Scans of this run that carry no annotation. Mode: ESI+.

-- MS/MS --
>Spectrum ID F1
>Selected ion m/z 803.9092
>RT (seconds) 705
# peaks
m=226.958 i=59
m=410.262 i=33
m=468.301 i=47
m=497.829 i=33
m=526.341 i=43
m=725.164 i=36
m=725.503 i=100
m=725.826 i=93
m=726.169 i=67
m=740.183 i=45
m=740.515 i=84
m=741.175 i=33
m=755.197 i=39
m=755.524 i=51
m=784.544 i=40
m=789.550 i=33

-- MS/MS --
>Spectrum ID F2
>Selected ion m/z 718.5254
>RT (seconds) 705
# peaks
m=117.095 i=28
m=175.137 i=15
m=186.127 i=17
m=233.178 i=21
m=313.198 i=19
m=331.213 i=17
m=342.222 i=16
m=351.231 i=22
m=371.244 i=16
m=380.248 i=48
m=380.751 i=27
m=389.252 i=45
m=409.269 i=89
m=409.767 i=32
m=438.292 i=94
m=438.790 i=39
m=447.299 i=35
m=467.312 i=79
m=467.815 i=25
m=496.332 i=63
m=496.831 i=24
m=497.338 i=15
m=505.338 i=30
m=525.356 i=62
m=525.855 i=28
m=554.378 i=32
m=554.877 i=18
m=563.376 i=16
m=583.395 i=33
m=612.408 i=15
m=621.420 i=15
m=699.969 i=15
m=714.729 i=23
m=714.983 i=100
m=715.232 i=83
m=715.474 i=41

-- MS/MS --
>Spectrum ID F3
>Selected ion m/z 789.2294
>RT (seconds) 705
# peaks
m=87.048 i=21
m=157.121 i=24
m=226.957 i=25
m=330.707 i=21
m=388.246 i=23
m=417.771 i=36
m=424.277 i=38
m=467.817 i=23
m=620.415 i=22
m=725.499 i=63
m=725.840 i=53
m=726.166 i=32
m=726.511 i=37
m=740.180 i=88
m=740.517 i=100
m=740.842 i=79
m=741.180 i=36
m=753.508 i=25
m=787.220 i=26
m=787.691 i=24

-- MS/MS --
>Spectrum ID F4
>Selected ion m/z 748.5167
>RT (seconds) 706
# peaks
m=725.501 i=95
m=725.836 i=100
m=726.170 i=68
m=726.503 i=36
m=726.839 i=13
m=727.173 i=6

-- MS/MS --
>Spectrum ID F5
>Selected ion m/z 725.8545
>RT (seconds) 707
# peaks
m=380.247 i=59
m=389.254 i=55
m=409.271 i=73
m=409.772 i=37
m=438.290 i=100
m=447.297 i=54
m=467.311 i=87
m=467.816 i=41
m=496.333 i=71
m=496.835 i=39
m=505.339 i=52
m=525.355 i=65
m=525.855 i=36
m=563.376 i=53
m=583.396 i=38
m=621.420 i=56
m=679.461 i=49

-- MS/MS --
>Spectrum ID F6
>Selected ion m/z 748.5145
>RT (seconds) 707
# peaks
m=725.500 i=90
m=725.835 i=100
m=726.169 i=70
m=726.502 i=35
m=726.838 i=15
m=727.176 i=4
m=744.843 i=5

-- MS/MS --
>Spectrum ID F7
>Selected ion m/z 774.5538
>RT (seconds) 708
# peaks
m=132.108 i=11
m=424.282 i=8
m=453.303 i=11
m=460.309 i=8
m=496.340 i=10
m=511.338 i=8
m=583.900 i=10
m=717.974 i=9
m=725.502 i=84
m=725.836 i=100
m=726.165 i=73
m=726.502 i=31
m=737.502 i=13
m=754.848 i=21
m=755.184 i=13
m=768.423 i=8
m=771.512 i=9
m=771.860 i=9
m=772.033 i=9
m=773.015 i=11

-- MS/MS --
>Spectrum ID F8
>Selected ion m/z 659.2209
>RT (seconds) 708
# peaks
m=655.942 i=53
m=656.192 i=100
m=656.443 i=70
m=656.693 i=50
m=656.944 i=29
m=657.193 i=9

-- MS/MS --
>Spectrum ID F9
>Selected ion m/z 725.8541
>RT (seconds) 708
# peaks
m=380.249 i=53
m=389.254 i=63
m=409.271 i=100
m=409.771 i=53
m=438.290 i=75
m=447.296 i=67
m=467.313 i=96
m=467.813 i=63
m=496.335 i=80
m=496.831 i=64
m=505.335 i=63
m=525.352 i=82
m=525.857 i=43
m=554.377 i=51
m=563.386 i=47
m=583.397 i=57
m=621.421 i=59
m=679.464 i=81

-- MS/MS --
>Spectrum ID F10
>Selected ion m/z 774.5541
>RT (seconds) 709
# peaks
m=117.097 i=17
m=226.951 i=12
m=409.776 i=14
m=438.792 i=12
m=467.318 i=17
m=482.324 i=16
m=525.361 i=10
m=540.354 i=10
m=627.426 i=10
m=679.460 i=12
m=725.505 i=73
m=725.837 i=85
m=726.170 i=100
m=726.507 i=41
m=726.837 i=11
m=754.859 i=11
m=755.182 i=11
m=755.511 i=15
m=772.023 i=9
m=772.209 i=14
m=772.520 i=15

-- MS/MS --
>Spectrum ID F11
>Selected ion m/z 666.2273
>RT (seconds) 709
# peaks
m=170.033 i=28
m=226.956 i=48
m=402.257 i=27
m=447.300 i=27
m=467.312 i=44
m=583.401 i=21
m=621.411 i=22
m=646.194 i=20
m=663.440 i=100
m=664.425 i=40

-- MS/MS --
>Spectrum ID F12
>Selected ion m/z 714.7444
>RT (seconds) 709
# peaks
m=117.095 i=34
m=157.110 i=19
m=157.123 i=21
m=175.134 i=25
m=233.179 i=24
m=313.200 i=35
m=331.212 i=18
m=351.229 i=33
m=371.242 i=28
m=380.249 i=47
m=380.751 i=18
m=389.252 i=56
m=390.257 i=21
m=409.268 i=100
m=409.770 i=21
m=429.286 i=18
m=438.292 i=80
m=438.794 i=41
m=447.296 i=46
m=467.309 i=76
m=467.815 i=50
m=495.327 i=20
m=496.333 i=86
m=496.835 i=39
m=505.329 i=23
m=525.354 i=57
m=525.855 i=18
m=554.372 i=52
m=563.381 i=26
m=583.395 i=23
m=583.888 i=18
m=612.417 i=25
m=612.923 i=22
m=678.200 i=18
m=699.970 i=19

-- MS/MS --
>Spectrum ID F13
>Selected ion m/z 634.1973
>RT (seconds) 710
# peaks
m=158.970 i=49
m=226.953 i=100
m=362.930 i=28
m=630.920 i=44
m=632.446 i=39

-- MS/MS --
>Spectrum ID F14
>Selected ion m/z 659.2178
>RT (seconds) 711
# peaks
m=655.941 i=51
m=656.192 i=100
m=656.442 i=77
m=656.693 i=39
m=656.945 i=24
m=657.200 i=7

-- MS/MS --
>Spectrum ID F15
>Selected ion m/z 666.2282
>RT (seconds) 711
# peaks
m=158.968 i=37
m=226.957 i=58
m=398.256 i=20
m=438.788 i=26
m=496.332 i=26
m=525.354 i=32
m=624.749 i=23
m=663.177 i=30
m=663.434 i=100
m=663.701 i=24
m=664.429 i=40

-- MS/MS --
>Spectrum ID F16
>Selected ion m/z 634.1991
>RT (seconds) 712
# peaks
m=90.983 i=67
m=158.969 i=79
m=226.956 i=100
m=453.309 i=40
m=525.858 i=40

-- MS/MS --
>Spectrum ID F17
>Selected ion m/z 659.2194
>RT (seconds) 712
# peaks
m=655.941 i=45
m=656.192 i=100
m=656.443 i=77
m=656.694 i=40
m=656.940 i=23
m=657.195 i=8

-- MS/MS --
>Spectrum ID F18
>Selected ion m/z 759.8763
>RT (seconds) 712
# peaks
m=409.267 i=14
m=525.359 i=13
m=621.415 i=11
m=714.736 i=10
m=737.507 i=19
m=739.993 i=10
m=740.181 i=100
m=740.509 i=95
m=740.840 i=55
m=741.172 i=23
m=741.511 i=13

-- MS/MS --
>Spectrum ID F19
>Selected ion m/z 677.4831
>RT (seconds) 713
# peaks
m=117.098 i=89
m=226.955 i=87
m=525.354 i=90
m=656.948 i=100

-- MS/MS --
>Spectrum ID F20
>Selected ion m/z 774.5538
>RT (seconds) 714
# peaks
m=357.230 i=10
m=395.259 i=11
m=424.272 i=15
m=438.288 i=17
m=453.293 i=20
m=460.304 i=13
m=467.308 i=11
m=467.811 i=15
m=482.320 i=22
m=511.334 i=18
m=598.397 i=16
m=725.503 i=87
m=725.837 i=100
m=726.173 i=56
m=726.504 i=32
m=767.502 i=12
m=772.029 i=11
m=772.298 i=17
m=772.535 i=16
m=772.936 i=10
m=772.993 i=12

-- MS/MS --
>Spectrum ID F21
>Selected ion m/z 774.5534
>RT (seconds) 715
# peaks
m=99.086 i=14
m=117.095 i=14
m=172.110 i=14
m=351.233 i=14
m=371.250 i=14
m=424.273 i=19
m=438.288 i=24
m=447.295 i=20
m=453.298 i=29
m=467.312 i=29
m=482.314 i=16
m=505.334 i=17
m=511.837 i=15
m=525.359 i=18
m=540.356 i=14
m=540.859 i=21
m=651.435 i=18
m=679.460 i=15
m=709.484 i=19
m=725.501 i=75
m=725.835 i=100
m=726.167 i=60
m=726.503 i=42
m=726.840 i=17
m=772.281 i=14
m=773.015 i=37

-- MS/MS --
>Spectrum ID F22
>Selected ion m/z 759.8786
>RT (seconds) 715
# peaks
m=117.092 i=27
m=132.107 i=27
m=175.135 i=38
m=216.927 i=35
m=226.957 i=53
m=373.242 i=33
m=380.253 i=26
m=389.251 i=31
m=402.264 i=35
m=447.292 i=38
m=460.308 i=27
m=467.311 i=46
m=496.333 i=38
m=518.344 i=32
m=525.357 i=29
m=525.857 i=44
m=547.370 i=27
m=576.387 i=31
m=605.406 i=35
m=679.463 i=30
m=714.487 i=25
m=715.241 i=25
m=723.496 i=27
m=737.506 i=30
m=740.174 i=65
m=740.505 i=100
m=740.846 i=51
m=741.177 i=49

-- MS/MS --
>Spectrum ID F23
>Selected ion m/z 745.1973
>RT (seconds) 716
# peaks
m=725.499 i=99
m=725.726 i=6
m=725.834 i=100
m=726.168 i=59
m=726.502 i=27
m=726.836 i=9
m=741.184 i=5
m=741.517 i=7
m=741.853 i=6
m=743.256 i=5
m=743.509 i=4

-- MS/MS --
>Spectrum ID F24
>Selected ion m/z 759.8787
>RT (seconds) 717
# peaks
m=117.096 i=53
m=118.090 i=42
m=226.955 i=72
m=402.269 i=45
m=431.283 i=53
m=438.293 i=54
m=447.300 i=54
m=460.307 i=94
m=460.800 i=43
m=489.327 i=74
m=489.829 i=48
m=505.335 i=52
m=518.849 i=47
m=525.354 i=46
m=547.866 i=41
m=554.374 i=41
m=554.881 i=62
m=577.392 i=41
m=665.458 i=55
m=679.456 i=48
m=717.986 i=42
m=723.510 i=41
m=740.179 i=45
m=740.503 i=100
m=757.854 i=43
m=758.022 i=46

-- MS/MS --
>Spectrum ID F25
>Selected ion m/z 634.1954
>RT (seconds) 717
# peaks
m=158.969 i=49
m=226.955 i=100
m=467.311 i=25
m=490.312 i=23
m=577.880 i=30
m=631.456 i=30
m=632.426 i=52

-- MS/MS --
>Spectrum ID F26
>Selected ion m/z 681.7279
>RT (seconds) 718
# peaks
m=226.958 i=26
m=389.256 i=30
m=555.361 i=21
m=613.915 i=19
m=645.198 i=25
m=651.420 i=21
m=666.947 i=29
m=667.194 i=25
m=677.964 i=25
m=678.204 i=100
m=678.457 i=48
m=678.703 i=70
m=678.901 i=20
m=679.403 i=22
m=679.468 i=73

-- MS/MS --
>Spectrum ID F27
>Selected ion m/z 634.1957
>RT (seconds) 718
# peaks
m=158.967 i=100
m=226.956 i=79
m=409.266 i=37
m=438.287 i=42
m=467.316 i=44
m=489.320 i=33
m=496.330 i=35
m=518.337 i=55
m=554.362 i=36
m=583.385 i=37
m=630.924 i=39
m=632.426 i=50

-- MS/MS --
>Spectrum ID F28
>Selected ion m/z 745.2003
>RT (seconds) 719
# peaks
m=216.924 i=5
m=233.179 i=6
m=371.247 i=5
m=380.753 i=7
m=389.252 i=5
m=409.272 i=9
m=438.291 i=9
m=438.794 i=6
m=447.303 i=5
m=467.312 i=9
m=467.814 i=9
m=496.329 i=7
m=496.833 i=5
m=505.338 i=5
m=525.350 i=7
m=525.855 i=4
m=621.412 i=4
m=679.461 i=8
m=725.500 i=100
m=725.748 i=15
m=725.835 i=99
m=725.986 i=6
m=726.171 i=52
m=726.507 i=32
m=726.788 i=7
m=726.845 i=10
m=727.164 i=5
m=728.745 i=5
m=737.495 i=8
m=741.517 i=8
m=741.851 i=4
m=742.503 i=6
m=742.757 i=8
m=743.006 i=12
m=743.253 i=16
m=743.501 i=12

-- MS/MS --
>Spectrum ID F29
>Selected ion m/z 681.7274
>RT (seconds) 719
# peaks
m=387.247 i=27
m=402.258 i=23
m=431.267 i=36
m=497.322 i=29
m=511.334 i=22
m=570.383 i=30
m=635.411 i=29
m=645.181 i=34
m=666.934 i=23
m=667.212 i=36
m=670.444 i=26
m=678.203 i=87
m=678.455 i=100
m=678.656 i=25
m=678.702 i=71
m=679.174 i=29
m=679.467 i=57

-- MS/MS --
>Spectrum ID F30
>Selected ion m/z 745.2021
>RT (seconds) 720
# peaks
m=175.136 i=7
m=186.128 i=7
m=226.955 i=6
m=380.251 i=7
m=409.267 i=20
m=438.291 i=16
m=438.795 i=12
m=447.296 i=7
m=467.314 i=16
m=467.813 i=7
m=496.336 i=12
m=496.837 i=8
m=505.336 i=7
m=525.867 i=7
m=554.377 i=9
m=583.398 i=9
m=583.897 i=7
m=679.463 i=6
m=725.499 i=94
m=725.733 i=12
m=725.833 i=100
m=726.170 i=59
m=726.229 i=9
m=726.508 i=25
m=726.833 i=13
m=728.987 i=7
m=737.500 i=8
m=741.513 i=9
m=743.018 i=8
m=743.256 i=28
m=743.504 i=21

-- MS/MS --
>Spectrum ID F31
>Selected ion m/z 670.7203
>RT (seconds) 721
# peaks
m=117.093 i=15
m=162.999 i=13
m=226.954 i=26
m=388.246 i=14
m=395.250 i=23
m=463.292 i=16
m=496.819 i=16
m=620.921 i=14
m=633.927 i=13
m=656.192 i=40
m=656.443 i=31
m=667.198 i=82
m=667.448 i=100
m=667.697 i=67
m=667.937 i=19

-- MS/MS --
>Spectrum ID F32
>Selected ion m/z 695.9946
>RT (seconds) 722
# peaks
m=681.457 i=12
m=681.707 i=17
m=681.960 i=16
m=682.205 i=6
m=682.459 i=4
m=692.462 i=61
m=692.714 i=93
m=692.966 i=100
m=693.216 i=52
m=693.467 i=29
m=693.719 i=11

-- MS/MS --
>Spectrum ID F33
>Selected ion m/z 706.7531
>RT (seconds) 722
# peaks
m=692.465 i=22
m=692.714 i=23
m=692.965 i=15
m=693.221 i=13
m=693.471 i=5
m=702.991 i=5
m=703.230 i=7
m=703.470 i=66
m=703.551 i=4
m=703.723 i=100
m=703.971 i=89
m=704.224 i=46
m=704.475 i=33
m=704.728 i=11
m=704.969 i=5

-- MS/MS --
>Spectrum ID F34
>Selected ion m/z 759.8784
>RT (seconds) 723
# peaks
m=389.249 i=50
m=402.262 i=82
m=409.266 i=56
m=431.283 i=72
m=433.278 i=50
m=438.287 i=46
m=447.291 i=53
m=460.306 i=100
m=467.307 i=81
m=489.318 i=49
m=496.334 i=73
m=518.848 i=56
m=737.508 i=58
m=739.994 i=51
m=740.242 i=73
m=740.506 i=82
m=740.744 i=50
m=744.845 i=73
m=745.514 i=48

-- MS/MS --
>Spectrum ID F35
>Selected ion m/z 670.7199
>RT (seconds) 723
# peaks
m=81.037 i=18
m=133.091 i=20
m=176.066 i=19
m=216.921 i=22
m=226.954 i=35
m=382.908 i=16
m=446.794 i=21
m=482.311 i=20
m=540.855 i=19
m=562.861 i=18
m=627.414 i=18
m=655.938 i=24
m=656.188 i=18
m=666.567 i=22
m=666.951 i=21
m=667.204 i=100
m=667.294 i=17
m=667.460 i=57
m=667.701 i=38
m=667.782 i=33
m=667.938 i=25
m=668.077 i=16

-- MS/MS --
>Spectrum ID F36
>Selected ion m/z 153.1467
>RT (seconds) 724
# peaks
m=96.085 i=100
m=111.096 i=36
m=124.091 i=46
m=125.108 i=63
m=136.101 i=42
m=137.106 i=42
m=151.126 i=63

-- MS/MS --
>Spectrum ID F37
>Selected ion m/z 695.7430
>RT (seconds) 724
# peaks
m=681.451 i=10
m=681.708 i=16
m=681.957 i=11
m=682.206 i=6
m=692.464 i=53
m=692.714 i=100
m=692.964 i=72
m=693.214 i=49
m=693.466 i=19
m=693.722 i=10

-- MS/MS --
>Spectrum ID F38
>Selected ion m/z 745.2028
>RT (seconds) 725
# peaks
m=175.136 i=45
m=371.244 i=56
m=389.250 i=48
m=409.266 i=73
m=409.778 i=33
m=438.290 i=80
m=438.789 i=52
m=447.291 i=57
m=467.311 i=75
m=467.813 i=42
m=496.330 i=93
m=505.336 i=52
m=525.349 i=51
m=554.376 i=43
m=554.872 i=47
m=563.372 i=39
m=621.423 i=44
m=679.462 i=41
m=725.499 i=80
m=725.835 i=100
m=728.985 i=58
m=729.240 i=52
m=729.486 i=38
m=737.498 i=48
m=738.505 i=35
m=743.006 i=49
m=743.251 i=100
m=743.501 i=77

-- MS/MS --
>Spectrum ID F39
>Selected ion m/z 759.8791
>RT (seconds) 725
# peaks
m=115.080 i=43
m=117.094 i=47
m=402.264 i=60
m=409.270 i=65
m=438.797 i=52
m=447.295 i=42
m=460.302 i=47
m=467.308 i=66
m=496.331 i=77
m=518.346 i=54
m=525.346 i=43
m=679.456 i=47
m=739.992 i=47
m=740.246 i=81
m=740.492 i=77
m=744.846 i=100
m=745.176 i=73
m=745.517 i=47

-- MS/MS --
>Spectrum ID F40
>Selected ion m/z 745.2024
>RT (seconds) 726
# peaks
m=186.128 i=36
m=380.248 i=40
m=389.253 i=48
m=409.272 i=86
m=409.773 i=36
m=438.288 i=86
m=438.790 i=38
m=447.297 i=70
m=467.311 i=75
m=467.814 i=57
m=496.331 i=96
m=496.834 i=43
m=505.335 i=37
m=525.352 i=54
m=525.854 i=39
m=554.379 i=55
m=563.378 i=39
m=583.397 i=43
m=621.419 i=42
m=679.459 i=43
m=725.495 i=43
m=725.836 i=45
m=728.992 i=37
m=729.240 i=69
m=729.490 i=48
m=737.504 i=58
m=743.002 i=52
m=743.260 i=100
m=743.503 i=73

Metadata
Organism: Mus musculus
Instrument: impact
Study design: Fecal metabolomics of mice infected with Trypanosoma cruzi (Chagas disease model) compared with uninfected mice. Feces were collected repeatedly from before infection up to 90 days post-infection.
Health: healthy
Method: LC-MS C18 positive ESI, maXis Impact
Time: day 7 post-infection
Latitude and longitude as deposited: 32.84 N, 117.26 W
Material: feces
Treatment: uninfected control
Infection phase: post
Extract: 50% methanol
